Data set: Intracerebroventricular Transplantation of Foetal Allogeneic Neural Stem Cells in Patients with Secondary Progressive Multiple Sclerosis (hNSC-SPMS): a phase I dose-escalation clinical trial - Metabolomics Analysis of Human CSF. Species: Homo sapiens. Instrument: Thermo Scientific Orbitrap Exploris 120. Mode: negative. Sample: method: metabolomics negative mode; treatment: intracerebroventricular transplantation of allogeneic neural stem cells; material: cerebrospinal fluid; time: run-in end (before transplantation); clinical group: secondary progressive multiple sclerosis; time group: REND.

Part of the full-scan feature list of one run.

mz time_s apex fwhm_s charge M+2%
357.0137 111 9.0e4 7 - -
177.0953 111 7.3e4 2 - -
223.1004 111 7.1e4 5 - -
223.1340 111 7.1e4 2 - -
317.0468 111 6.5e4 1 - -
209.1116 111 6.5e4 5 - -
259.1551 111 6.4e4 4 - -
136.8629 111 6.0e4 2 - -
201.1132 112 1.5e5 2 - -
211.1339 112 9.5e4 4 - -
356.0163 112 9.0e4 6 - -
255.1603 112 9.0e4 4 - -
367.0316 112 8.6e4 4 - -
381.0476 112 8.0e4 4 - -
233.1034 112 7.8e4 1 - -
508.1220 112 7.6e4 7 - -
325.1480 112 7.0e4 1 - -
377.0761 112 6.7e4 4 - -
185.1183 112 9.5e5 1 1 -
301.0957 112 6.3e5 6 - -
175.0616 112 5.0e5 1 - -
313.1341 112 4.3e5 1 - -
194.9058 112 2.4e5 7 - -
349.1107 112 2.0e5 2 - -
353.0316 112 1.9e5 4 - -
297.1342 112 1.7e5 2 - -
357.1556 112 1.2e5 2 - -
343.1397 112 1.0e5 1 - -
116.9725 112 9.3e4 9 - -
267.1602 112 8.0e4 2 - -
82.9542 112 7.6e4 7 - -
99.0452 112 6.9e4 8 - -
221.0671 112 7.6e5 6 - -
300.1023 112 6.7e5 6 - -
339.0028 112 5.2e5 5 1 10
300.0435 112 2.8e5 4 - -
276.0578 112 2.5e5 6 - -
267.0725 112 2.2e5 5 - -
377.0217 112 1.8e5 5 1 -
355.0286 112 9.1e4 4 - -
291.1450 112 7.4e4 2 - -
380.0506 112 6.7e4 3 - -
103.0401 112 3.4e5 43 - -
149.0096 112 2.9e5 1 - -
102.9568 112 1.7e5 7 - -
341.1793 112 7.1e4 4 - -
347.1711 112 6.2e4 3 - -
300.0983 113 6.6e5 6 1 -
201.1496 113 2.7e5 2 1 -
115.0401 113 1.7e5 25 - -
92.9280 113 1.1e5 6 - -
286.0826 113 6.1e5 6 - -
443.1415 113 5.3e5 6 1 -
276.0538 113 3.6e5 6 1 34
114.9341 113 3.5e5 16 - -
321.0808 113 2.1e5 6 - -
281.0882 113 1.4e5 6 - -
338.0602 113 8.7e4 6 - -
327.1637 113 7.2e4 3 - -
264.1581 113 6.0e4 1 - -
225.0076 113 6.3e5 2 - -
129.0921 113 6.3e5 1 - -
297.0751 113 4.6e5 1 - -
287.0800 113 4.4e5 6 - -
262.0979 113 2.7e5 1 - -
237.1167 113 1.4e5 1 - -
310.1636 113 1.4e5 2 - -
482.2611 113 1.2e5 2 - -
324.1793 113 9.4e4 2 - -
141.0921 113 9.0e4 2 - -
317.1607 113 7.7e4 5 - -
403.2337 113 7.6e4 1 - -
227.0046 113 6.8e4 1 - -
136.8628 113 6.6e4 4 - -
222.0666 114 1.1e5 5 - -
118.9328 114 7.1e4 7 - -
146.0248 114 1.2e6 1 1 -
225.1496 114 3.2e5 1 - -
320.1901 114 2.0e5 1 - -
146.9660 114 1.3e5 14 - -
375.2754 114 8.8e4 9 - -
233.0462 114 8.7e4 2 - -
253.1445 114 2.8e5 2 - -
587.3074 114 1.6e5 2 - -
278.0507 114 1.3e5 6 - -
209.1548 114 8.4e4 1 - -
151.0401 114 1.2e6 1 - -
461.1161 114 5.6e5 19 - -
199.1340 114 2.6e5 5 - -
345.0498 114 2.1e5 9 - -
91.0220 114 1.9e5 3 - -
136.0166 114 1.4e5 1 - -
222.0703 115 6.7e4 5 - -
117.9287 115 6.9e5 18 - -
182.9886 115 3.7e5 2 - -
243.1602 115 3.4e5 2 - -
104.9539 115 8.1e4 5 - -
201.9061 115 7.5e4 7 - -
208.1055 115 7.4e4 10 - -
267.1239 115 7.3e4 4 - -
361.0103 115 6.2e4 7 - -
263.1323 115 6.1e4 1 - -
279.0126 115 8.4e5 1 - -
301.0057 115 7.3e5 1 - -
301.0601 115 6.3e5 1 - -
288.0439 115 4.2e5 2 - -
135.0452 115 2.8e5 3 - -
278.0151 115 2.8e5 2 - -
289.0413 115 2.4e5 1 - -
119.9470 115 9.1e4 11 - -
215.0329 115 8.6e4 9 - -
375.0243 115 1.8e5 1 - -
335.0212 115 8.9e4 5 - -
143.0714 115 8.5e4 31 - -
256.8464 115 8.1e4 4 - -
122.0247 115 6.0e4 4 - -
150.0092 116 1.2e6 1 - -
151.0064 116 8.3e5 1 - -
212.0459 116 8.1e5 1 - -
353.0136 116 6.1e5 2 - -
91.0221 116 4.3e5 2 - -
309.1381 116 3.1e5 1 - -
521.1371 116 2.8e5 17 - -
355.0107 116 2.7e5 2 - -
235.1191 116 2.5e5 1 - -
300.0302 116 2.0e5 2 - -
74.9908 116 1.5e5 2 - -
315.1451 116 1.0e5 3 - -
314.0826 116 9.5e4 6 - -
352.2017 116 8.7e4 2 - -
142.9752 116 8.7e4 8 - -
251.1288 116 8.1e4 2 - -
377.0038 116 6.6e4 3 - -
262.0979 116 7.8e5 1 - -
380.0326 116 1.5e5 1 - -
167.0201 116 1.4e5 2 - -
74.9901 116 1.0e5 3 - -
162.1037 116 9.3e4 6 - -
146.0347 116 9.2e4 3 - -
103.9564 116 7.5e4 2 - -
209.0044 116 6.9e4 5 - -
307.1586 116 5.1e5 1 - -
237.0620 116 4.8e5 1 - -
462.1158 116 2.5e5 16 - -
177.0406 116 2.1e5 2 - -
118.9269 116 2.0e5 18 - -
309.1531 116 1.7e5 2 - -
238.0979 116 1.4e5 9 - -
66.0098 116 1.3e5 2 - -
375.1661 116 1.3e5 2 - -
167.8364 116 1.3e5 2 - -
358.9932 116 1.3e5 2 - -
655.1595 116 1.1e5 2 - -
269.2123 116 1.0e5 28 - -
193.0870 116 9.9e4 2 - -
228.9905 116 8.9e4 15 - -
301.0232 117 6.1e5 2 - -
181.0357 117 3.9e5 1 - -
329.1970 117 3.1e5 2 - -
227.0413 117 3.0e5 1 - -
313.1144 117 2.1e5 9 - -
295.0859 117 1.7e5 7 - -
169.0870 117 1.0e5 3 - -
181.0871 117 7.8e4 7 - -
117.0557 117 7.0e4 7 - -
173.0819 117 6.7e4 2 - -
269.1758 117 6.0e4 7 - -
305.0315 117 1.1e6 1 - -
279.0126 117 9.6e5 1 - -
300.0256 117 8.8e5 3 - -
291.0158 117 6.6e5 2 - -
333.1354 117 6.6e5 1 - -
301.0600 117 5.0e5 1 - -
447.0640 117 4.5e5 2 - -
347.1510 117 4.0e5 1 - -
227.0219 117 3.8e5 1 - -
144.0455 117 3.4e5 3 - -
269.0339 117 2.7e5 1 - -
350.1255 117 2.3e5 1 - -
259.0828 117 1.5e5 1 - -
245.0326 117 1.1e5 2 - -
159.9392 117 9.8e4 15 - -
303.0027 117 8.2e4 1 - -
207.1058 117 1.3e6 9 1 -
222.1211 117 7.5e5 11 1 -
359.0655 117 4.8e5 8 - -
601.3232 117 3.5e5 1 1 -
136.8632 117 3.2e5 2 - -
138.0197 117 1.9e5 2 - -
127.8973 117 1.2e5 11 - -
101.0608 117 1.1e5 26 - -
185.0819 117 9.7e4 2 - -
105.9549 117 8.1e4 7 - -
187.1340 117 6.4e4 5 - -
237.0984 117 1.1e6 10 1 -
143.1078 117 6.4e5 1 - -
80.9169 117 4.9e5 11 - -
168.0302 117 3.3e5 1 - -
593.1225 117 1.3e5 12 - -
155.0714 117 9.2e4 11 - -
92.9280 117 7.9e4 2 - -
155.1078 117 7.9e4 2 - -
401.2178 117 7.6e4 2 - -
857.6751 117 6.3e4 9 - -
271.1551 118 1.3e5 2 - -
641.0907 118 7.7e4 12 - -
283.1550 118 6.6e4 3 - -
235.0647 118 1.7e5 1 - -
323.1686 118 1.4e5 2 - -
301.0601 118 9.4e5 1 - -
136.8632 118 3.4e5 1 - -
226.9869 118 2.6e5 1 - -
379.1561 118 2.3e5 1 - -
150.9888 118 2.1e5 1 - -
253.0933 118 2.0e5 10 - -
369.1272 118 1.7e5 1 - -
314.7290 118 1.4e5 4 - -
329.2334 118 1.3e5 2 - -
256.1919 118 1.2e5 1 - -
302.0593 118 1.1e5 1 - -
227.2017 118 1.0e5 14 - -
338.0602 118 9.4e4 1 - -
525.2013 118 7.3e4 9 - -
325.1657 118 7.0e4 2 - -
256.8464 118 6.5e4 4 - -
329.1607 118 6.1e4 2 - -
299.0265 118 1.1e6 1 - -
279.1636 118 8.6e5 1 1 -
212.8347 118 3.2e5 5 - -
312.7311 118 1.4e5 4 - -
99.0073 118 6.8e4 7 - -
126.9647 119 6.3e5 15 - -
297.2071 119 7.6e4 1 - -
145.0771 119 7.0e4 1 - -
305.2156 119 9.8e5 1 1 -
225.7958 119 8.2e5 9 - -
283.1039 119 4.1e5 10 - -
253.0753 119 1.7e5 2 - -
445.2960 119 1.1e5 1 - -
114.9363 119 8.0e4 7 - -
89.9410 119 7.4e4 9 - -
174.8871 119 7.1e4 6 - -
225.1134 119 6.6e4 2 - -
316.7268 119 6.2e4 2 - -
161.1004 119 8.2e5 9 - -
214.8329 119 3.2e5 5 - -
125.9004 119 2.6e5 12 - -
149.9447 119 2.1e5 10 - -
125.8991 119 1.8e5 11 - -
216.8302 119 1.2e5 4 - -
277.1806 119 1.1e5 1 - -
337.1845 119 9.6e4 2 - -
236.8791 119 9.2e4 6 - -
307.1552 119 7.9e4 1 - -
223.0201 119 6.0e4 3 - -
147.9465 119 4.8e5 10 - -
187.8395 119 6.2e4 3 - -
123.9021 120 7.0e5 11 - -
150.0019 120 3.5e5 2 - -
329.2882 120 2.6e5 9 1 -
407.1872 120 2.4e5 1 - -
227.7936 120 2.4e5 8 - -
393.1717 120 2.2e5 1 - -
103.9567 120 1.7e5 9 - -
239.0233 120 1.4e5 2 - -
255.1602 120 1.1e5 4 - -
332.1740 120 1.0e5 2 - -
238.8774 120 1.0e5 8 - -
273.0751 120 9.7e4 9 - -
310.7333 120 9.5e4 4 - -
303.1815 120 9.2e4 2 - -
135.8948 120 7.6e4 2 - -
149.0608 120 1.3e6 2 1 -
397.2265 120 1.0e6 1 - -
421.2266 120 6.2e5 1 - -
129.0921 120 1.8e5 2 - -
156.9909 120 1.5e5 15 - -
171.8316 120 1.3e5 5 - -
872.6942 120 7.7e4 5 - -
271.1915 120 7.3e4 3 - -
131.0350 120 7.2e4 7 - -
573.3293 120 6.8e4 1 - -
191.0563 120 6.0e4 5 - -
199.1340 120 5.6e5 2 1 -
441.2529 120 5.0e5 1 - -
323.1900 120 2.5e5 2 - -
463.1128 120 1.4e5 9 - -
393.1046 120 7.5e4 2 - -
377.0580 121 1.2e6 1 - -
353.0137 121 1.1e6 1 - -
178.0768 121 5.4e5 1 - -
275.1140 121 5.4e5 2 - -
257.1758 121 4.8e5 2 1 -
318.0361 121 4.5e5 1 - -
261.0984 121 4.4e5 1 - -
319.0340 121 3.3e5 1 - -
378.0568 121 2.4e5 1 - -
792.5761 121 2.4e5 8 - -
321.1196 121 2.2e5 3 - -
354.0127 121 1.5e5 1 - -
269.1758 121 1.1e5 4 - -
805.7156 121 1.0e5 2 - -
301.0057 121 1.3e6 1 - -
409.2361 121 2.4e5 1 - -
403.1970 121 2.4e5 2 1 -
302.0050 121 2.3e5 1 - -
313.0421 121 2.1e5 1 - -
347.0111 121 2.0e5 1 - -
415.2339 121 2.0e5 2 - -
389.1817 121 1.4e5 2 - -
171.1391 121 1.1e5 9 - -
214.1529 121 7.3e4 3 - -
816.5760 121 7.0e4 4 - -
111.0452 121 6.6e4 2 - -
403.2520 121 6.3e4 9 - -
708.3487 121 5.5e5 1 3 -
211.1339 121 1.2e5 3 - -
158.9099 121 9.0e4 2 - -
508.1220 121 8.1e4 4 - -
282.9950 121 6.3e4 1 - -
445.2961 121 1.8e5 1 - -
291.1601 121 1.5e5 2 - -
358.9931 121 1.5e5 3 - -
236.1054 121 1.4e5 1 - -
287.1864 121 7.5e4 2 - -
357.1918 121 6.4e4 5 - -
226.0621 122 6.4e5 1 - -
300.0256 122 5.9e5 2 1 11
335.1173 122 5.2e5 1 - -
237.0440 122 4.9e5 1 - -
277.1297 122 3.1e5 1 - -
167.8367 122 2.9e5 10 - -
175.0765 122 1.7e5 3 - -
789.6129 122 1.2e5 5 - -
371.0840 122 8.2e4 10 - -
417.1558 122 8.2e4 2 - -
524.2995 122 7.3e4 3 - -
308.1980 122 7.2e4 2 - -
371.0939 122 6.6e4 2 - -
100.9336 122 6.4e4 4 - -
221.8005 122 1.3e6 9 - -
337.2056 122 7.9e5 1 - -
317.0727 122 4.1e5 1 - -
302.0591 122 3.5e5 1 - -
303.0569 122 3.4e5 1 - -
167.0201 122 3.1e5 1 - -
259.1191 122 2.9e5 1 - -
285.1708 122 2.6e5 2 - -
335.1353 122 2.4e5 2 - -
253.2172 122 1.9e5 7 - -
269.0340 122 1.7e5 1 - -
152.0353 122 1.6e5 2 - -
291.0313 122 1.4e5 2 - -
435.2516 122 1.2e5 1 - -
248.0799 122 1.1e5 8 - -
431.0324 122 1.0e5 3 - -
367.1253 122 1.0e5 2 - -
381.1228 122 9.1e4 2 - -
395.1382 122 8.9e4 2 - -
455.2673 122 8.5e4 7 - -
251.1140 122 8.3e4 9 - -
309.1707 122 7.6e4 1 - -
347.0939 122 6.5e4 6 - -
886.5789 122 6.0e4 4 - -
804.5761 122 8.4e5 10 - -
270.2075 122 5.6e5 1 - -
182.9549 122 2.7e5 8 - -
869.6750 122 1.4e5 9 1 -
420.1525 122 9.6e4 12 - -
454.0516 122 9.6e4 3 - -
900.5941 122 7.7e4 6 - -
187.8395 122 7.0e4 4 - -
122.9513 122 7.0e4 9 - -
489.1468 122 6.4e4 6 - -
833.6100 122 6.2e4 9 - -
374.0440 122 7.9e5 2 1 14
375.0419 122 7.1e5 2 1 -
277.1445 122 6.4e5 1 - -
846.6177 122 4.1e5 8 1 -
427.0324 122 3.1e5 2 1 59
391.0557 122 1.9e5 2 - -
433.0121 122 1.7e5 5 - -
806.5857 122 1.4e5 7 - -
408.2687 122 8.3e4 9 - -
855.6592 122 6.2e4 6 - -
381.2317 123 5.2e5 1 - -
417.2106 123 5.1e5 1 1 -
357.1227 123 4.0e5 8 - -
353.2154 123 1.7e5 1 - -
226.8012 123 6.7e4 4 - -
361.0103 123 6.7e4 3 - -
163.0765 123 9.5e5 2 - -
136.8632 123 4.6e5 8 - -
443.2421 123 4.0e5 8 - -
390.2949 123 1.9e5 7 - -
191.0714 123 1.1e5 4 - -
138.9651 123 1.0e5 5 - -
275.1141 123 1.0e6 1 1 -
215.1652 123 1.0e6 1 - -
376.0233 123 6.3e5 1 - -
